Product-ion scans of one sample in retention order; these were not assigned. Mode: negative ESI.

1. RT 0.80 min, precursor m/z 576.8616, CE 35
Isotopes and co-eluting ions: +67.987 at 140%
strong (>30%): 304.9131 174.9556 373.9350 172.8108 73.9893 304.3732 235.1790
medium (5-30%): 230.0229 495.7625 89.1064 113.0793

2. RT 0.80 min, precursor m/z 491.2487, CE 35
strong (>30%): 100.9331 158.9747 115.9201
medium (5-30%): 445.3528 88.9741 310.9635 331.2655 367.3472 107.8841 121.9652 89.9454

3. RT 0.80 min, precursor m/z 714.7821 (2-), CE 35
strong (>30%): 173.4074 147.3105 147.3205
medium (5-30%): 147.3014 147.2834 510.8177 147.2931 306.8571 392.1737 147.3295 405.4832 147.3399 844.7862 426.9942 502.4129 422.7581 158.7214 146.7321 217.9927 190.3817 134.2762 129.8457

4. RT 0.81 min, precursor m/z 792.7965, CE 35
strong (>30%): 248.8986 598.7014 757.1025 301.7583 586.2638 321.3312 390.8922 222.2430 149.1953 101.1208

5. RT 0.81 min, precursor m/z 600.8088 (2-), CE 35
strong (>30%): 173.4086 328.8601 147.3172 147.3065
medium (5-30%): 147.3264 147.2886 464.8371 260.8722 995.7092 608.2039 816.1614 147.3339 147.2985 275.8209 241.3027 153.6123 133.5196 147.2628 132.9143 147.3442 166.5392 161.4365 119.8621 115.8936 110.3307 147.2709 118.1689

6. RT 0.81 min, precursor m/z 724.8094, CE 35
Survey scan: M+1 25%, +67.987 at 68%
strong (>30%): 248.9007 112.9857 316.8884 520.8522 384.8757 276.2373 304.9985 421.1902
medium (5-30%): 133.8823 126.8585 414.6808 383.7501 159.0347 296.2022 180.9156 221.9814

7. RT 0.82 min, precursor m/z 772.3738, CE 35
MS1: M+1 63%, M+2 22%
strong (>30%): 158.9745 100.9330 594.3789 300.8267 253.2753 297.3365 599.8557 115.9198 168.8207 208.2136 245.0031 301.8434 130.0666 136.8271 128.0876
medium (5-30%): 99.9556 94.0302

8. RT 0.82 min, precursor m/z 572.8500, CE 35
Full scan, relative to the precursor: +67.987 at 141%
strong (>30%): 174.9553 462.2823 524.8770 394.7449 136.1337 166.1063

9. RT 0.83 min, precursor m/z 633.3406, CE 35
strong (>30%): 371.2312 304.0036 318.8158 182.7983 329.1078

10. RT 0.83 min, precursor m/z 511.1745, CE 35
strong (>30%): 333.0721 465.1685 102.9562
medium (5-30%): 225.9987 315.0611 345.3655 173.8958 383.6995 260.8821 506.0717 87.9884 233.8117 75.9455

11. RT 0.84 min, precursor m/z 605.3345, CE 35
strong (>30%): 100.9331 158.9747 115.9200
medium (5-30%): 394.8935 269.7893

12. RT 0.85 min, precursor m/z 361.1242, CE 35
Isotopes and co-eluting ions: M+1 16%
strong (>30%): 61.9879
medium (5-30%): 168.9845 318.2849 334.8354

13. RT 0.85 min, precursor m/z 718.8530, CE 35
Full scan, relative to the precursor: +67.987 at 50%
strong (>30%): 174.9561 242.9438 658.1766 310.8708 318.1703 327.1546 195.7936 206.0270 95.0374

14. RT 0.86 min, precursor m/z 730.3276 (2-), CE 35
strong (>30%): 173.4051
medium (5-30%): 684.4321 462.2859 158.9747 552.3344 594.3841 1332.3225 197.3541 368.0027 265.0598 185.9586 150.2729 199.0080 191.5461 137.9108 173.2115 129.1343 140.6620 151.6917

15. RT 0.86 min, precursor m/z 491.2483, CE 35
strong (>30%): 100.9330 158.9746 115.9201
medium (5-30%): 362.3602 337.2342 186.7959 69.0417 198.1083 248.7287 94.9719 233.7407

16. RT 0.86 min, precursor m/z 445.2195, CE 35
strong (>30%): 112.9850 68.9953
medium (5-30%): 75.0379
weak (<5%): 77.0260 191.9520 126.9089

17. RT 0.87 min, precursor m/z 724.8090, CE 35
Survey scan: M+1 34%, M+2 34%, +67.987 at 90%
strong (>30%): 248.8990 316.8878 648.0176 115.8575 643.6474 144.1332 334.7271 341.0291 261.2141 131.0955

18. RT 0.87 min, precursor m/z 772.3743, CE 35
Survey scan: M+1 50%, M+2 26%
strong (>30%): 100.9330 158.9749 462.2839 594.3801 726.4766 760.3853 115.9202 320.2807 543.6085 472.7791 672.1412 265.1985 210.1690 151.9473 151.0348 144.0432
medium (5-30%): 86.0440

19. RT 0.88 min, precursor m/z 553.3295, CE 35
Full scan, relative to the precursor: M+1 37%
strong (>30%): 100.9330 158.9749 305.9634 115.9205 114.9973 245.9453 209.2616 302.7971 140.0540 367.0490 337.7569

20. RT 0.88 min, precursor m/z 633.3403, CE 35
strong (>30%): 223.8909 250.9872 136.0692 547.5827 125.9238

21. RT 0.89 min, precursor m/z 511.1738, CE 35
strong (>30%): 333.0722 465.1686 102.9562 238.9302
medium (5-30%): 112.9852 306.9177 328.8698 315.0610 79.9077 73.9137 242.2860 94.1038

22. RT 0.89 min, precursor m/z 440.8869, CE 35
strong (>30%): 304.9128 174.9555 146.9602 280.8458 170.9381 144.9599

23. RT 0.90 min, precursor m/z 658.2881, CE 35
strong (>30%): 480.2958 612.3924
medium (5-30%): 375.2374 462.2847 115.9205 100.9331 571.5109 117.9026 78.0170 338.2605 269.7023

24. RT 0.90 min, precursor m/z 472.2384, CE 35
strong (>30%): 85.0305 113.1149 327.8973 173.9567 150.1043 175.9984 68.8929

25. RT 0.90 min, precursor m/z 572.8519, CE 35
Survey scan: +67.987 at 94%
strong (>30%): 526.3372 397.2972 339.9170 424.2603 335.8156

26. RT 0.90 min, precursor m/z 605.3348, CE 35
strong (>30%): 100.9330 158.9747 115.9202
medium (5-30%): 436.7165 601.7130 494.5956

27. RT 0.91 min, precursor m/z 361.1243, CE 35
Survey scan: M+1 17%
strong (>30%): 61.9879
medium (5-30%): 128.9873 96.0775 108.0888 95.0239 75.1050 303.1655 276.2034

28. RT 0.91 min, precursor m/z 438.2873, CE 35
strong (>30%): 164.9178 187.1306 243.1808 68.0565 128.8547 238.0080 181.0596 121.9471

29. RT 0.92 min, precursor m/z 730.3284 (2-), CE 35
strong (>30%): 173.4050 147.3119 684.4321 158.9745
medium (5-30%): 147.3215 552.3361 594.3798 147.3030 462.2849 1370.4993 147.3308 147.2938 1340.6003 271.7858 409.8110 183.6136 825.6695 1205.0017 1038.1714 467.2648 408.7600 153.3165 147.4325 157.2120 151.1644 128.4407 141.8979 136.7738

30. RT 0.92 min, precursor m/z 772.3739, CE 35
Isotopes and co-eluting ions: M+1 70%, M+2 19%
strong (>30%): 158.9750 100.9332 594.3805 726.4818 115.9201 668.0627 400.1474 187.1305 105.8702
medium (5-30%): 138.8763 142.1051 111.0292 96.8931

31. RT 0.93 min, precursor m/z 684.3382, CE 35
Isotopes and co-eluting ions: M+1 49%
strong (>30%): 112.9850 590.3831 227.0291 443.4186 403.6515 604.7836 128.8770 111.1189 133.0917

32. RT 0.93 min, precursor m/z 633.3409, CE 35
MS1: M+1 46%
strong (>30%): 269.8421 381.3767 322.0534 185.8307 131.0209 97.9867

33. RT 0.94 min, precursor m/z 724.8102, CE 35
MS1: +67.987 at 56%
strong (>30%): 248.9002 112.9853 384.8738 452.8607 695.4352 99.0801 125.0570 236.0714 401.2076 99.0835 293.7835 275.8384

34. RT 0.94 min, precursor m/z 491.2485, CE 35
strong (>30%): 100.9331 158.9748 115.9200
medium (5-30%): 331.2663 445.3532 167.8526 126.0578

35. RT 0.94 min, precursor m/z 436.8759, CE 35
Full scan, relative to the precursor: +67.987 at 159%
strong (>30%): 164.9264 164.9337 217.2210 295.9163 123.9850 348.3131 216.2549 389.0602 238.7293

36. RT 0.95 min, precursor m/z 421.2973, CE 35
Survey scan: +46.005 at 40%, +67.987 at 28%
strong (>30%): 89.0239
medium (5-30%): 216.9436 156.1913 373.8171 410.1203

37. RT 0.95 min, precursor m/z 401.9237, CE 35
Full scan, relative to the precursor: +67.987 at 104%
strong (>30%): 129.9750 288.2269 147.8605 325.3455 349.3767 114.8884

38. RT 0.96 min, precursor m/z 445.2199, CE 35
strong (>30%): 112.9850 68.9952
medium (5-30%): 104.9533 426.6767 105.0482 252.7843 162.0090 69.9251 401.8599 240.0218

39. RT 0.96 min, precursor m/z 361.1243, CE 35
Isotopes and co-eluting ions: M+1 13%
strong (>30%): 61.9879 173.4037
medium (5-30%): 173.4128 357.1733 277.9139 130.4628 62.8213 80.8194 76.5683 74.6870 102.4498 222.5636

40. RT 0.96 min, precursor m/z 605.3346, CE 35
strong (>30%): 100.9331 158.9747 115.9201 112.9852
medium (5-30%): 415.9720 597.6704 257.7807 361.7378 392.6945 286.8865 219.2076 215.2539 344.8552

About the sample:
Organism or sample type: Homo sapiens
Acquired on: Obitrap ID-X Tribrid
Material: tibial bone
Method: HILIC, negative ESI, metabolomics
Decomposition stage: Skeletonised
Clinical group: deceased body donor
Time: 790 days post-mortem
Project: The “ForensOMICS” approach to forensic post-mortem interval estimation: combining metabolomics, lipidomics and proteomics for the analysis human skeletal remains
